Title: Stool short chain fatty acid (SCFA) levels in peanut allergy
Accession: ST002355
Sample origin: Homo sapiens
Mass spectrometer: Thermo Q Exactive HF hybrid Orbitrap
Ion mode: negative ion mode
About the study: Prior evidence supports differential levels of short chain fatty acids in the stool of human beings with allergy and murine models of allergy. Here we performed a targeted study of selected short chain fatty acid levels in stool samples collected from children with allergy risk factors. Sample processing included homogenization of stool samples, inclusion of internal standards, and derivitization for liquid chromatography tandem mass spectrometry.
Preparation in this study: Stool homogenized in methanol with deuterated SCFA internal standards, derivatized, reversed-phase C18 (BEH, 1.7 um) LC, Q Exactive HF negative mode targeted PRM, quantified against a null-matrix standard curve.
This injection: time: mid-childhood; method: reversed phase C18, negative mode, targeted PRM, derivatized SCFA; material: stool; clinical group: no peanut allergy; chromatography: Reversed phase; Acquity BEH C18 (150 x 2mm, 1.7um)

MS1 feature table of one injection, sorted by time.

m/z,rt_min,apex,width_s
238.0467,8.48,5.7e3,6
339.9083,8.49,8.8e3,58
154.9895,8.49,5.7e3,47
280.0940,8.49,4.5e3,3
399.9957,8.49,7.8e3,2
249.0992,8.49,6.1e3,9
417.9251,8.49,5.3e3,23
257.9086,8.49,4.3e3,3
418.0350,8.50,1.8e4,3
306.0731,8.50,1.7e4,3
435.9716,8.50,1.6e4,3
433.9742,8.50,1.4e4,3
196.9463,8.50,1.4e4,17
436.0739,8.50,1.1e4,3
491.0272,8.50,1.1e4,3
397.9981,8.50,1.1e4,3
446.0299,8.50,1.1e4,3
356.8306,8.50,8.4e3,58
157.8716,8.50,7.2e3,2
404.0633,8.50,7.1e3,3
223.2011,8.50,6.6e3,3
437.9692,8.50,6.4e3,3
196.9755,8.50,6.1e3,59
350.8584,8.50,6.0e3,58
301.0965,8.50,6.0e3,3
329.1430,8.50,5.4e3,14
348.0449,8.50,5.3e3,2
398.0758,8.50,5.0e3,2
398.0666,8.50,4.3e3,3
396.9897,8.50,1.8e4,4
437.8485,8.50,5.7e3,14
181.0154,8.50,4.9e3,29
397.8259,8.50,3.9e3,16
398.9874,8.51,1.1e4,3
347.1018,8.51,6.1e3,3
482.0794,8.51,5.2e3,3
430.0570,8.51,4.4e3,2
185.0060,8.51,3.9e3,4
386.8624,8.52,5.5e3,48
411.1461,8.52,4.8e3,11
234.0519,8.52,7.3e3,3
229.0503,8.52,5.8e3,2
174.9256,8.52,3.9e3,5
310.1601,8.53,2.4e4,3
165.0548,8.53,1.1e4,60
424.1532,8.53,5.7e3,2
207.9755,8.53,4.0e3,4
184.8950,8.54,4.1e3,23
307.1412,8.54,1.8e4,3
327.9739,8.54,1.6e4,61
325.9010,8.54,1.1e4,60
267.8869,8.54,4.5e3,19
288.9531,8.55,4.8e3,31
421.1342,8.55,3.9e3,2
208.9604,8.55,3.8e3,15
223.9018,8.55,6.6e3,43
294.1097,8.56,2.4e4,3
224.9989,8.56,9.2e3,60
424.8182,8.56,7.0e3,22
331.1552,8.56,4.4e3,6
209.8333,8.56,4.2e3,22
322.8931,8.56,3.9e3,21
235.9894,8.56,9.4e3,3
171.8311,8.56,5.2e3,6
298.1205,8.57,1.7e4,3
252.1149,8.57,2.0e4,3
366.1079,8.57,1.1e4,3
315.1108,8.57,5.3e3,3
255.1237,8.57,4.4e3,12
342.8248,8.57,3.9e3,9
314.8740,8.57,7.1e3,48
314.0817,8.57,4.9e3,4
428.0745,8.57,4.7e3,3
291.8651,8.58,4.4e3,24
266.0783,8.58,4.0e3,3
411.8547,8.58,5.5e3,59
190.9466,8.59,7.4e3,8
470.1430,8.59,8.3e3,2
235.8633,8.60,6.7e3,1
453.8552,8.60,4.6e3,3
157.8714,8.61,6.5e3,5
283.9469,8.61,5.6e3,58
174.9960,8.61,6.6e3,32
332.9320,8.61,4.8e3,39
213.1128,8.61,4.8e3,24
304.9175,8.62,7.3e3,57
387.1146,8.62,4.2e3,10
177.0549,8.63,4.6e3,3
365.8890,8.63,5.5e3,2
297.1166,8.63,3.9e3,5
157.8714,8.63,6.6e3,4
359.8711,8.63,6.3e3,59
174.0012,8.63,4.1e3,11
294.0733,8.64,5.7e3,2
292.9868,8.65,5.5e3,57
320.8710,8.65,3.8e3,14
290.0396,8.66,7.0e3,3
255.8220,8.66,4.2e3,14
341.9056,8.66,3.9e3,6
223.2010,8.66,1.4e4,3
257.1030,8.66,1.0e4,18
380.2372,8.66,6.5e3,13
187.8881,8.67,4.6e3,38
379.9219,8.67,3.9e3,10
345.8642,8.67,4.9e3,57
185.0060,8.67,4.5e3,14
254.8920,8.67,4.1e3,16
256.8462,8.67,4.1e3,11
340.8861,8.67,4.0e3,16
279.0849,8.68,9.5e3,15
348.1338,8.68,7.5e3,4
409.0485,8.68,5.5e3,3
385.8736,8.68,4.1e3,19
174.9256,8.68,3.9e3,7
219.9228,8.68,2.2e4,4
485.0049,8.68,2.0e4,3
378.1476,8.68,1.7e4,3
445.0647,8.68,6.5e3,2
369.8610,8.68,4.8e3,20
373.0902,8.69,2.4e4,3
373.1558,8.69,2.2e4,3
346.1367,8.69,1.9e4,3
485.9943,8.69,1.8e4,4
388.1032,8.69,1.6e4,3
157.8715,8.69,6.8e3,2
483.9966,8.69,2.2e4,4
221.9207,8.69,1.2e4,4
407.0507,8.69,6.9e3,3
180.8122,8.70,4.5e3,17
405.2647,8.70,4.0e3,2
389.8914,8.70,3.9e3,15
451.2703,8.70,1.3e4,3
196.9463,8.70,1.3e4,9
223.9180,8.70,4.5e3,4
189.9205,8.71,9.1e3,46
241.1322,8.71,7.4e3,3
181.9464,8.71,5.0e3,33
307.1412,8.71,4.0e3,3
184.8890,8.71,3.9e3,29
235.9897,8.71,9.6e3,4
224.9210,8.71,7.7e3,60
447.2215,8.71,5.7e3,13
310.8621,8.71,5.1e3,49
324.9426,8.71,4.4e3,26
171.8310,8.71,3.9e3,8
180.9228,8.71,3.8e3,6
246.9362,8.72,6.3e3,59
329.1430,8.73,8.6e3,6
417.1167,8.73,8.2e3,3
341.1428,8.73,1.3e4,11
235.8631,8.73,8.0e3,2
386.1223,8.73,4.5e3,2
183.0267,8.73,3.9e3,10
395.9613,8.73,3.8e3,9
368.8897,8.74,1.3e4,61
292.9089,8.74,6.9e3,42
157.8716,8.74,7.3e3,3
251.1288,8.74,4.2e3,2
198.0927,8.75,1.4e4,3
305.9177,8.75,5.6e3,57
170.8324,8.75,3.8e3,11
287.9127,8.77,4.0e3,7
217.1633,8.77,7.5e3,3
284.9247,8.77,4.5e3,48
379.9219,8.77,3.9e3,17
393.8495,8.77,3.9e3,30
269.0456,8.78,1.2e4,3
171.1018,8.78,4.0e3,25
488.0995,8.78,4.5e3,2
188.8869,8.79,4.6e3,42
470.1042,8.79,4.6e3,2
255.8816,8.79,3.9e3,4
356.1114,8.80,7.3e3,2
357.1742,8.81,2.0e4,7
350.0606,8.81,5.7e3,3
157.8714,8.81,5.7e3,4
355.8617,8.81,4.3e3,33
318.9521,8.82,3.9e3,2
295.8817,8.82,3.8e3,19
236.0674,8.82,1.6e4,3
364.8779,8.82,5.4e3,37
302.0782,8.83,4.9e3,2
271.0613,8.83,4.2e3,2
252.8834,8.83,4.1e3,9
207.0506,8.83,5.1e3,12
337.8888,8.83,5.0e3,57
436.1088,8.83,3.9e3,2
463.8959,8.83,3.8e3,6
262.9117,8.84,2.8e4,71
197.9225,8.84,2.8e4,62
471.2422,8.84,1.9e4,3
433.8366,8.84,6.1e3,58
157.8714,8.84,5.9e3,3
180.9293,8.84,5.0e3,29
417.9251,8.84,4.7e3,34
322.1156,8.84,7.1e3,2
387.1146,8.84,4.3e3,11
391.8969,8.84,4.2e3,57
267.8729,8.84,2.3e4,4
494.7836,8.84,8.2e3,3
233.9663,8.84,5.7e3,3
455.2182,8.84,4.7e3,5
235.9898,8.85,8.3e3,4
482.2371,8.85,7.0e3,5
367.7687,8.85,4.7e3,3
173.1175,8.85,4.3e3,29
363.7739,8.85,2.6e4,4
419.2414,8.85,9.0e3,4
210.9831,8.85,4.6e3,42
365.7713,8.86,1.5e4,5
492.7860,8.86,6.4e3,3
437.8485,8.86,4.8e3,21
415.1011,8.86,1.1e4,3
182.9766,8.86,9.8e3,61
477.1901,8.86,8.6e3,3
361.7762,8.87,1.9e4,4
463.1223,8.87,1.2e4,5
196.9463,8.87,1.2e4,2
268.2031,8.87,4.5e3,3
324.9426,8.87,3.9e3,10
255.9218,8.87,6.4e3,59
180.0295,8.87,5.3e3,18
447.1272,8.87,3.9e3,2
455.0959,8.87,2.6e4,3
265.8509,8.88,8.9e3,59
343.8935,8.88,3.9e3,11
196.9463,8.88,1.1e4,5
181.0862,8.88,5.8e3,14
336.8908,8.88,3.8e3,7
271.9211,8.89,2.3e4,64
357.1379,8.89,2.0e4,12
280.8983,8.89,8.7e3,53
343.1221,8.89,8.6e3,7
157.8712,8.89,5.9e3,4
257.1394,8.89,4.8e3,13
458.1797,8.89,4.6e3,4
327.1272,8.90,1.5e4,6
311.8335,8.90,5.6e3,58
314.8507,8.90,4.3e3,23
353.1430,8.90,3.8e3,4
363.8695,8.91,5.2e3,22
227.1285,8.91,5.0e3,25
181.0155,8.91,4.6e3,6
171.8310,8.91,3.9e3,10
235.9900,8.92,9.2e3,3
174.9961,8.92,6.2e3,6
255.8220,8.92,4.4e3,29
184.8952,8.92,4.3e3,15
222.9153,8.92,5.3e3,31
312.0660,8.93,5.4e3,3
290.8986,8.94,3.8e3,18
484.1588,8.94,4.7e3,2
322.8931,8.94,3.9e3,22
217.1633,8.94,1.1e4,3
303.0735,8.94,6.0e3,3
383.1554,8.95,5.2e3,2
167.8358,8.95,1.3e4,57
315.8333,8.95,3.9e3,3
171.8308,8.96,4.4e3,4
328.0940,8.96,1.3e4,3
157.8712,8.96,6.1e3,7
314.1514,8.96,5.7e3,5
365.8889,8.96,4.8e3,2
155.9305,8.97,4.3e3,19
380.1366,8.97,3.8e3,2
464.1172,8.97,1.4e4,3
469.1089,8.97,9.1e3,3
437.0982,8.98,1.8e4,3
199.9207,8.98,1.5e4,62
219.9228,8.98,6.7e3,2
498.0125,8.98,4.1e3,2
261.8509,8.98,2.4e4,64
324.1726,8.98,9.9e3,3
352.8722,8.98,5.0e3,55
299.1490,8.99,6.4e3,38
397.8260,8.99,4.4e3,28
452.1941,8.99,4.2e3,2
196.8847,8.99,4.0e3,2
237.1105,8.99,1.8e4,4
329.8385,8.99,1.1e4,58
165.8935,8.99,4.7e3,7
357.1742,9.00,2.1e4,7
313.1116,9.00,5.1e3,6
209.8333,9.00,4.0e3,6
403.1007,9.01,9.7e3,3
402.0896,9.01,5.4e3,2
363.0055,9.01,2.9e4,3
329.1104,9.01,2.2e4,3
365.0029,9.01,1.8e4,3
302.0913,9.01,1.7e4,3
157.8714,9.01,6.4e3,3
267.1119,9.01,5.3e3,3
304.0884,9.01,5.2e3,3
305.0983,9.01,4.9e3,4
181.0155,9.01,4.5e3,6
364.0137,9.01,4.1e3,2
214.8788,9.01,3.8e3,4
159.1017,9.02,8.1e3,14
336.1679,9.02,5.5e3,2
411.0372,9.02,5.2e3,3
154.9318,9.02,3.8e3,4
367.0006,9.02,4.0e3,3
458.1375,9.03,5.3e3,3
344.1444,9.03,2.5e4,3
341.1256,9.03,1.5e4,2
181.9369,9.03,4.0e3,8
156.9243,9.04,3.9e3,8
157.8712,9.05,5.7e3,2
264.9093,9.05,5.1e3,44
213.9106,9.05,4.7e3,55
213.0148,9.05,1.3e4,26
200.9189,9.05,7.9e3,59
257.1857,9.05,4.9e3,2
431.1321,9.05,2.8e4,3
169.8328,9.05,1.1e4,43
268.0762,9.05,9.4e3,4
342.1461,9.05,6.9e3,5
261.8923,9.05,5.5e3,50
466.8740,9.05,4.2e3,11
261.9197,9.06,4.0e3,18
174.0012,9.06,3.8e3,31
262.8512,9.07,4.7e3,33
163.8965,9.07,9.7e3,58
171.8310,9.07,5.0e3,12
309.8564,9.08,8.9e3,58
365.1404,9.08,8.5e3,33
393.8495,9.08,4.5e3,26
409.1304,9.08,3.8e3,3
243.9467,9.09,1.2e4,60
182.8993,9.09,1.1e4,60
160.9345,9.10,8.7e3,33
157.8714,9.10,5.1e3,4
288.9532,9.10,4.9e3,13
311.0959,9.11,6.6e3,5
330.8992,9.11,1.3e4,61
327.1273,9.11,8.6e3,4
196.9463,9.12,1.3e4,11
217.8651,9.12,9.4e3,59
393.1719,9.12,8.2e3,21
367.1584,9.12,9.8e3,3
157.8710,9.12,6.5e3,6
390.8744,9.12,5.0e3,42
229.9369,9.12,4.7e3,44
369.8609,9.12,4.1e3,21
246.8863,9.13,1.5e4,61
267.8480,9.13,6.5e3,58
344.9790,9.13,5.7e3,7
388.1826,9.13,8.1e3,3
342.1769,9.13,7.0e3,3
357.1742,9.14,2.0e4,6
209.9185,9.14,5.7e3,59
470.1430,9.14,9.1e3,3
296.9976,9.14,5.9e3,2
184.0073,9.14,4.4e3,3
301.9182,9.14,1.4e4,60
246.1575,9.14,6.1e3,3
193.9315,9.14,5.8e3,59
252.8833,9.14,4.0e3,12
308.1563,9.15,2.5e4,3
196.9213,9.15,9.0e3,60
291.1661,9.15,7.2e3,2
478.1248,9.15,5.0e3,2
342.9475,9.15,4.3e3,27
385.8736,9.15,4.0e3,17
287.0885,9.15,3.9e3,2
408.2141,9.15,3.8e3,2
342.0512,9.15,1.4e4,3
344.0489,9.15,8.7e3,3
235.8629,9.16,8.1e3,2
358.1472,9.16,6.6e3,3
285.9736,9.16,5.8e3,3
257.9085,9.16,4.8e3,15
237.9073,9.16,4.0e3,39
261.9196,9.16,4.0e3,5
243.1477,9.17,7.7e3,3
443.2571,9.17,1.1e4,4
230.8996,9.17,6.4e3,58
336.0450,9.17,5.3e3,2
324.9426,9.17,4.5e3,11
230.9086,9.17,3.9e3,18
325.1115,9.18,1.2e4,4
438.1686,9.18,8.1e3,2
222.0516,9.19,1.1e4,3
262.0469,9.19,9.1e3,3
403.2702,9.19,6.3e3,4
253.1081,9.19,4.8e3,7
311.8519,9.19,4.0e3,31
185.0060,9.19,4.0e3,10
443.0958,9.20,2.2e4,3
451.1140,9.20,1.6e4,3
478.1327,9.20,1.1e4,2
321.1568,9.20,5.1e3,3
216.8533,9.20,5.9e3,17
257.8191,9.20,4.5e3,56
215.0094,9.20,2.4e4,5
405.2646,9.20,8.3e3,2
171.8312,9.20,4.1e3,2
332.9947,9.21,9.4e3,2
473.2520,9.21,7.9e3,2
181.9167,9.21,3.9e3,3
